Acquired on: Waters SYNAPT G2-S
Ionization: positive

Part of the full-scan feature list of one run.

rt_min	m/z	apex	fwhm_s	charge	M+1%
10.17	341.015	1.4e4	11	1	29
10.17	705.125	1.3e4	8	1	62
10.17	607.462	1.2e4	7	1	36
10.17	680.575	1.2e4	8	1	57
10.17	979.749	1.1e4	7	-	-
10.17	633.479	1.0e4	10	-	-
10.17	576.501	9.6e3	8	-	-
10.17	707.584	8.3e3	7	-	-
10.19	705.498	3.3e4	9	1	47
10.19	957.670	3.2e4	10	1	58
10.19	684.569	1.7e4	8	1	59
10.19	936.741	1.6e4	8	1	72
10.19	429.085	1.5e4	10	1	47
10.19	612.550	1.3e4	10	1	46
10.19	411.394	1.3e4	8	1	40
10.19	670.556	1.3e4	9	1	54
10.19	327.287	1.1e4	10	-	-
10.19	977.766	1.1e4	8	-	-
10.19	425.322	1.0e4	30	1	36
10.19	743.519	7.9e3	9	1	52
10.20	514.530	2.9e5	12	1	39
10.20	745.537	2.1e4	9	1	55
10.20	698.585	2.0e4	9	1	47
10.20	638.565	1.8e4	8	1	42
10.20	628.544	1.0e4	8	1	50
10.20	283.261	9.9e3	25	-	-
10.20	591.529	9.3e3	10	1	50
10.20	565.559	9.1e3	10	1	41
10.20	724.600	8.7e3	10	1	63
10.20	771.550	7.2e3	11	-	-
10.22	758.214	5.5e5	9	1	71
10.22	719.515	3.3e4	10	1	50
10.22	985.701	2.6e4	10	1	62
10.22	733.531	2.5e4	11	-	-
10.22	281.049	1.6e4	30	1	24
10.22	759.552	1.4e4	12	-	-
10.22	964.771	1.2e4	7	1	68
10.22	780.144	1.1e4	9	-	-
10.22	708.605	9.4e3	9	-	-
10.22	975.731	8.2e3	11	-	-
10.22	978.735	8.1e3	11	-	-
10.24	666.596	6.9e4	11	1	44
10.24	712.601	1.5e4	9	1	54
10.24	779.142	1.4e4	9	-	-
10.24	649.474	1.3e4	8	1	37
10.24	781.141	1.1e4	8	1	48
10.24	773.567	1.0e4	6	-	-
10.24	776.576	7.4e3	12	-	-
10.24	626.566	7.2e3	9	-	-
10.24	813.585	7.1e3	10	1	62
10.26	640.581	5.0e4	13	1	45
10.26	692.612	4.0e4	11	1	53
10.26	761.562	1.7e4	10	1	66
10.26	726.617	1.2e4	11	1	47
10.26	542.560	1.2e4	12	1	50
10.26	787.583	1.1e4	7	-	-
10.26	813.598	1.0e4	7	1	42
10.26	341.302	9.5e3	18	-	-
10.26	976.720	7.9e3	16	-	-
10.26	636.589	7.8e3	14	-	-
10.26	763.541	7.7e3	16	-	-
10.26	801.597	7.5e3	7	1	56
10.27	943.690	2.5e4	10	1	62
10.27	677.505	1.6e4	8	1	42
10.27	610.571	1.5e4	14	1	46
10.27	654.596	1.4e4	11	1	47
10.27	740.633	1.1e4	10	1	45
10.27	593.543	7.1e3	13	-	-
10.29	832.232	2.6e5	10	1	78
10.29	656.576	1.6e4	9	1	50
10.29	922.761	1.2e4	14	1	63
10.29	680.611	1.0e4	12	1	63
10.29	383.313	8.8e3	17	-	-
10.29	853.160	8.6e3	9	1	69
10.31	668.611	8.1e4	14	1	47
10.31	694.626	6.1e4	14	1	45
10.31	570.592	2.2e4	14	1	42
10.31	607.560	1.6e4	11	1	54
10.31	971.720	1.4e4	11	1	64
10.31	705.537	1.1e4	9	1	49
10.31	815.611	9.1e3	9	-	-
10.31	479.477	8.5e3	8	-	-
10.31	775.583	8.0e3	11	-	-
10.31	731.553	7.7e3	8	-	-
10.31	311.292	7.1e3	33	-	-
10.32	638.602	2.7e4	13	1	48
10.32	710.621	1.1e4	11	1	43
10.32	803.606	8.4e3	10	1	68
10.32	745.562	8.1e3	7	-	-
10.34	684.608	1.6e4	11	1	57
10.34	682.627	1.2e4	15	1	57
10.34	789.591	1.2e4	10	1	61
10.34	664.620	9.8e3	21	1	46
10.34	771.583	8.3e3	10	-	-
10.34	768.658	8.1e3	7	-	-
10.36	906.250	1.5e5	11	1	90
10.36	522.592	3.2e4	16	1	40
10.36	750.651	1.5e4	13	1	54
10.36	901.680	1.5e4	11	1	83
10.36	759.582	1.4e4	9	1	63
